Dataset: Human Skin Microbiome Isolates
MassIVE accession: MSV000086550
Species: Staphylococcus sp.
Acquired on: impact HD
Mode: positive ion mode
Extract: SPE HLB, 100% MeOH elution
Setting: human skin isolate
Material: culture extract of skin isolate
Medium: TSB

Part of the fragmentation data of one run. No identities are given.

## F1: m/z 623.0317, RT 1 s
125.9619 4
269.9210 6
274.9180 4
287.9336 6
289.9305 9
290.9139 6
291.9257 4
311.9348 4
329.9477 5
331.9433 14
333.9391 5
349.9541 4
351.9511 9
352.9364 3
353.9463 5
373.9553 4
391.9668 4
393.9627 25
395.9584 5
411.9748 4
413.9709 18
415.9654 15
455.9832 22
457.9776 7
475.9893 26
477.9850 41
478.9839 4
540.0036 100
541.0062 10
558.0153 33
559.0151 4
623.0317 88

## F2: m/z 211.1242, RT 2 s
70.0265 48
72.0059 4
83.9778 3
86.0607 14
92.9857 8
98.0267 30
98.9667 3
104.9792 11
110.0298 5
111.9954 8
114.0593 23
116.9817 15
122.9934 29
127.0583 5
130.9723 8
132.9785 6
134.9945 9
137.0122 4
137.0456 3
138.0997 73
140.1187 4
148.9820 7
149.0112 9
150.1051 4
153.0385 10
154.0482 100
155.0516 7
155.1299 21
166.0981 6
183.1260 33
194.0965 12
197.1019 4
211.1246 62

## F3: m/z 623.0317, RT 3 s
125.9614 5
269.9225 4
287.9356 4
289.9295 7
290.9138 5
291.9238 4
329.9480 4
331.9433 12
333.9376 5
351.9511 10
353.9455 5
373.9562 5
393.9622 25
395.9594 4
413.9707 15
415.9650 14
455.9822 21
457.9786 8
475.9897 24
477.9843 39
540.0034 100
541.0068 9
558.0150 33
623.0311 98

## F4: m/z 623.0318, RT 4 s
269.9217 5
287.9346 5
289.9291 6
290.9137 5
291.9249 4
329.9469 4
331.9428 13
333.9384 5
351.9495 10
353.9452 4
373.9561 4
393.9630 23
395.9579 5
413.9702 16
415.9664 14
455.9822 21
457.9780 6
475.9890 23
477.9846 41
478.9842 4
540.0038 100
541.0054 11
558.0146 32
623.0317 97

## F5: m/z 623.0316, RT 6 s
125.9618 4
269.9221 5
287.9333 4
289.9299 7
290.9133 5
329.9469 4
331.9425 11
333.9381 4
351.9512 9
353.9460 5
373.9558 4
393.9634 24
413.9697 14
415.9655 14
455.9819 20
457.9768 7
475.9892 22
477.9845 36
478.9840 4
540.0035 100
541.0057 10
558.0146 33
623.0309 100

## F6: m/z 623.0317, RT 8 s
125.9617 4
269.9228 5
289.9301 6
290.9153 5
291.9256 4
331.9438 12
333.9382 5
351.9501 9
353.9453 5
373.9556 4
393.9631 22
395.9569 5
413.9705 15
415.9654 13
455.9825 20
457.9796 6
475.9896 20
477.9855 40
540.0034 100
541.0062 9
558.0155 32
623.0314 97

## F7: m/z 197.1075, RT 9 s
70.0263 33
72.0423 11
72.8996 4
92.9871 4
98.0270 22
98.9415 12
100.0429 9
106.9765 4
110.0281 5
111.9964 6
113.0401 5
114.9174 4
116.9555 6
124.0827 45
124.9893 15
126.0495 7
127.0548 4
132.9298 16
134.9683 4
136.0738 4
136.9921 4
137.0428 3
138.0263 3
138.9908 3
141.1104 19
142.9266 5
150.9421 17
152.0830 5
153.0405 25
154.0481 100
155.9490 6
165.0044 4
169.1107 22
170.1100 3
180.0818 7
197.1063 38

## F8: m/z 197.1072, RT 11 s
70.0259 39
70.9191 6
72.0426 12
72.8980 7
98.0267 40
98.9419 11
100.0421 14
102.9636 3
106.9757 4
111.9962 11
112.9575 4
114.9165 5
116.9544 10
122.0586 3
124.0828 47
124.9887 7
126.0458 7
132.9295 33
134.9665 3
136.9903 5
137.0453 4
141.1120 15
142.9280 5
146.9969 5
148.9855 4
150.9423 25
152.0802 3
153.0405 20
154.0480 100
155.9490 6
169.1095 25
173.9594 4
195.0894 4
197.1068 35

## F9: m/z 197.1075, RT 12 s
70.0268 52
70.9200 16
71.0292 7
72.0431 19
72.8998 13
84.0452 12
90.9142 8
92.9855 8
98.0255 37
98.9413 25
100.0427 8
106.9754 7
111.9942 9
114.9166 11
116.9380 7
116.9557 19
124.0828 58
124.9896 18
125.0887 9
126.0483 7
132.9297 90
136.9899 7
137.0426 11
141.1109 24
142.9261 23
150.9441 55
153.0388 27
153.1148 7
154.0478 100
155.9477 9
168.9579 8
169.1102 33
173.9632 10
180.0761 6
195.0925 13
197.1071 37

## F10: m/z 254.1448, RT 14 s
70.0266 4
98.0267 11
122.0665 3
125.0416 22
154.0483 2
166.1098 3
167.0939 37
168.0967 2
194.1073 10
195.0915 100
196.0950 8
254.1445 8

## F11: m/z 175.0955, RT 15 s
70.0271 100
100.9734 4
115.0591 5
116.0407 14
118.9928 5
130.0684 19
133.0076 5
137.0416 7

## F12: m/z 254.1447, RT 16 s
70.0265 4
98.0267 12
122.0665 3
125.0416 23
154.0477 2
166.1096 3
167.0937 39
168.0968 3
194.1074 10
195.0916 100
196.0946 7
254.1449 8

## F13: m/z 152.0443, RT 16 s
64.9989 2
77.0015 8
79.0172 8
80.0125 12
81.0201 8
93.0226 3
94.0309 17
95.0161 4
95.0374 4
96.0477 2
105.0134 4
106.0325 24
107.0031 2
107.0400 2
108.0123 4
109.0193 3
110.0029 8
122.0303 4
123.0385 5
124.0460 10
127.0211 2
134.0318 100
135.0022 20
135.0348 9
150.0504 2

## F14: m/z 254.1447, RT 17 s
70.0264 5
98.0265 14
122.0665 4
125.0415 24
154.0481 3
166.1091 3
167.0936 39
168.0968 3
194.1073 9
195.0915 100
196.0947 8
254.1446 8

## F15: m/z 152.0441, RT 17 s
70.0263 9
77.0018 9
79.0180 8
80.0120 17
81.0214 6
82.0305 4
93.0243 3
94.0306 11
96.0471 3
105.0132 4
106.0332 19
107.0400 2
108.0119 9
109.0075 5
110.0035 12
122.0304 3
123.0371 6
123.0628 2
124.0462 8
127.0214 7
127.0578 3
133.0225 2
134.0320 100
135.0022 28
135.0348 9
136.0465 2
150.0478 4

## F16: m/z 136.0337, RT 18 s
64.9736 3
91.0194 4
91.9897 21
94.0053 8
109.0185 7
119.0048 100
120.0074 5
136.0337 41

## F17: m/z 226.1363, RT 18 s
70.0266 18
84.0086 4
84.0449 14
86.0607 3
98.0268 8
110.0404 2
112.0442 6
113.0051 3
120.0501 3
125.0415 100
126.0452 4
127.0574 3
136.0836 5
138.1003 3
141.0749 3
153.0402 7
154.0476 49
155.0521 3
169.0728 2
181.0744 7
181.1112 18
183.1269 2
209.1081 82
210.1118 4
211.1232 4
226.1369 5

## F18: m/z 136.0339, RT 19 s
91.0185 3
91.9896 21
94.0058 6
109.0189 5
119.0048 100
120.0071 8
136.0336 45

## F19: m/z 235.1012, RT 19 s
70.0267 5
81.0077 3
82.0161 7
83.0249 4
93.0103 7
98.0265 2
110.0396 100
111.0430 4
121.0093 4
128.0201 3
137.0431 3
138.0383 3
146.0331 16
149.0439 3
154.0476 5
162.0776 18
166.0370 6
207.1035 8
217.0886 8
235.1009 54

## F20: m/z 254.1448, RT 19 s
70.0265 4
84.0452 5
97.0423 2
98.0267 11
110.0399 3
122.0663 3
124.0099 11
125.0412 23
166.1092 3
167.0935 40
168.0963 3
194.1073 13
195.0914 100
196.0944 7
254.1447 11

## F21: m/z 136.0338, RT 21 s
64.9999 2
66.9906 3
77.0011 4
91.0192 23
91.9901 24
94.0049 7
95.0173 2
103.0208 4
105.0114 2
107.0167 5
109.0196 6
119.0049 100
120.0074 8
136.0337 42

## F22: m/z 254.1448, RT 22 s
70.0264 4
98.0266 15
122.0663 4
125.0415 26
154.0481 2
166.1096 5
167.0936 49
168.0967 4
194.1073 15
195.0915 100
196.0949 8
254.1447 10

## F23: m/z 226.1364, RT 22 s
70.0265 15
84.0450 14
98.0265 4
99.0577 2
112.0444 8
125.0412 100
126.0457 6
127.0573 3
136.0841 5
138.0995 3
153.0398 8
154.0477 55
155.0506 3
181.0744 3
181.1105 17
183.1256 2
209.1081 87
210.1118 6
211.1235 3
226.1365 5

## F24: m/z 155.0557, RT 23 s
68.0098 2
70.0264 74
71.0298 2
80.0122 3
82.0287 52
83.0327 4
84.0440 3
85.0045 18
93.0223 1
94.0295 2
95.0274 2
97.0423 2
98.0263 7
99.0580 13
108.0360 4
110.0294 6
114.0137 3
123.0244 2
124.0329 7
125.0408 3
127.0575 39
128.0608 3
130.0348 3
136.0474 4
137.0529 2
138.0262 2
153.0390 4
155.0556 100

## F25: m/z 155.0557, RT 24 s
67.0033 2
70.0264 67
71.0293 2
80.0125 3
82.0287 55
83.0339 4
85.0039 12
95.0303 2
97.0426 2
98.0265 8
99.0582 13
108.0352 2
110.0277 4
112.0469 2
114.0121 2
123.0262 1
124.0345 4
127.0577 39
128.0608 3
130.0389 2
136.0464 2
138.0271 2
153.0412 4
155.0557 100

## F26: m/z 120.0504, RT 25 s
64.9991 5
77.0009 31
78.0056 5
80.9959 2
91.0200 45
92.0213 8
93.0205 3
93.0360 3
95.0142 12
96.0174 3
102.0137 14
103.0215 100
104.0251 19
105.0124 15
117.0268 5
118.0361 9
120.0505 10

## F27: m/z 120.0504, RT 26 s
77.0009 33
78.0076 3
80.0125 2
80.9955 4
91.0193 47
92.0230 4
93.0363 3
95.0153 16
102.0139 12
103.0213 100
104.0239 14
105.0126 10
106.0176 3
117.0273 7
118.0353 9
120.0507 15

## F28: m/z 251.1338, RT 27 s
70.0264 5
82.0160 3
83.0242 3
84.0450 2
86.0608 3
93.0104 4
95.0261 3
98.0266 11
110.0396 49
111.0427 2
120.0502 3
122.0669 3
125.0415 23
136.0472 3
137.0181 4
154.0480 2
166.0368 3
167.0935 30
178.1111 15
194.1067 5
195.0915 100
196.0950 5
223.1366 4
234.1061 2
251.1340 8

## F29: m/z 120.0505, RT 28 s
77.0008 28
80.9961 2
91.0192 46
92.0228 7
93.0233 3
95.0143 19
102.0143 10
103.0214 100
104.0242 19
105.0104 9
117.0269 2
118.0335 11
120.0517 15

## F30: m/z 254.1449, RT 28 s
70.0267 5
98.0263 16
110.0396 4
122.0664 3
124.0825 2
125.0412 23
152.0809 4
154.0477 2
167.0939 34
168.0963 3
169.1093 12
194.1070 6
195.0915 100
196.0947 8
197.1071 14
254.1445 8

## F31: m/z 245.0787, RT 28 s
70.0266 6
84.0085 3
84.0453 8
86.0612 2
110.0402 4
113.0760 2
125.0415 48
126.0448 2
129.0734 2
141.0746 4
142.0773 2
153.0410 2
153.0763 13
181.0744 100
182.0775 6
226.1457 3

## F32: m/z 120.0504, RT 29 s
64.9994 5
77.0017 36
78.0070 4
79.0163 2
80.9970 4
91.0194 62
92.0235 7
93.0336 5
95.0150 13
102.0126 18
103.0216 100
104.0250 20
105.0119 14
105.0306 3
117.0257 6
118.0356 13
120.0500 19

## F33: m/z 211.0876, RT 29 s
68.0107 8
70.0264 31
84.0084 6
84.0442 3
86.0242 32
91.0203 7
94.0305 5
96.0094 4
98.0265 76
99.0311 3
110.0394 3
114.0238 89
115.0261 5
118.0345 15
119.0380 2
120.0144 12
125.0428 5
128.0200 3
132.0166 6
134.0308 4
136.0483 3
137.0807 4
138.0999 4
139.0586 3
146.0336 26
147.0363 4
152.0446 5
154.0481 3
165.0772 13
167.0919 3
168.0320 7
170.0467 4
174.0325 2
186.0429 4
193.0760 4
211.0880 100

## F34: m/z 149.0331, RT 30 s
77.0016 9
79.0181 10
91.0206 24
95.0146 14
102.0128 8
103.0211 100
105.0129 13
108.0168 5
120.0494 10
121.0534 5

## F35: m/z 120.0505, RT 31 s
64.9980 3
77.0014 45
80.9975 4
91.0189 64
92.0232 3
93.0348 3
95.0152 11
102.0124 8
103.0212 100
104.0253 9
105.0118 14
118.0338 13
120.0491 12

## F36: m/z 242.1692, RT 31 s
69.0316 3
70.0263 8
84.0077 3
84.0450 43
85.0034 16
86.0607 25
92.9858 3
95.0154 4
96.0468 8
110.0389 7
112.0445 26
113.0034 16
113.0473 2
113.0761 65
114.0110 12
114.0797 3
120.0501 4
124.0456 4
125.0416 16
129.0732 7
141.0748 100
142.0778 4
152.1175 54
153.0760 4
153.1211 3
169.0730 13
170.0805 17
175.0944 3
180.1157 7
181.0745 51
182.0765 3
197.1436 53
198.1474 4
225.1409 90
226.1446 9
242.1693 6

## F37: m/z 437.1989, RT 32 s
70.0265 26
84.0450 5
86.0241 3
86.0610 4
110.0395 16
112.0557 4
115.0558 9
120.0506 3
127.0574 13
129.0738 13
130.0213 3
136.0476 77
137.0505 8
141.0748 4
147.0499 8
155.0556 14
156.0518 17
169.0735 6
169.1099 9
175.0955 4
181.0733 8
187.0851 4
203.0816 100
204.0847 10
207.0922 23
208.0936 4
209.0721 14
211.0896 6
211.1341 3
212.1195 16
226.1002 5
227.0847 8
244.1114 18
252.1184 3
269.1451 9
274.1718 3

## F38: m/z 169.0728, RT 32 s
68.0104 2
70.0264 100
71.0291 4
72.0059 23
84.0455 2
91.0201 4
92.0233 4
93.0339 2
96.0469 23
97.0502 3
98.0264 31
99.0273 2
103.0212 14
104.0249 37
120.0501 13
121.0538 39
122.0562 3
124.0462 7
134.0317 11
139.0576 2
141.0750 8
152.0450 6
153.0396 2
154.0489 5
167.0569 4
169.0730 42

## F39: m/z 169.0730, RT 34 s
68.0110 3
70.0265 100
71.0300 3
72.0061 24
84.0447 3
96.0468 25
98.0263 29
99.0305 2
103.0211 4
104.0248 7
106.0344 2
108.0366 3
109.0446 2
121.0525 9
122.0560 2
124.0462 7
130.0364 4
134.0314 12
141.0753 9
152.0448 5
153.0437 2
154.0482 5
167.0579 4
169.0731 47

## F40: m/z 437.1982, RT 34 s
70.0264 20
84.0445 3
86.0611 3
110.0395 11
115.0562 6
116.0396 2
120.0510 2
127.0574 9
129.0731 7
136.0478 74
137.0509 7
141.0751 3
143.0906 2
147.0493 3
155.0560 8
156.0515 12
169.0741 3
169.1086 4
171.0531 2
181.0744 2
185.0706 2
189.0646 3
203.0821 100
204.0857 9
207.0927 22
208.0944 3
209.0733 3
212.1196 10
226.0998 3
227.0856 2
235.0923 3
244.1124 4
254.1339 2
269.1461 5
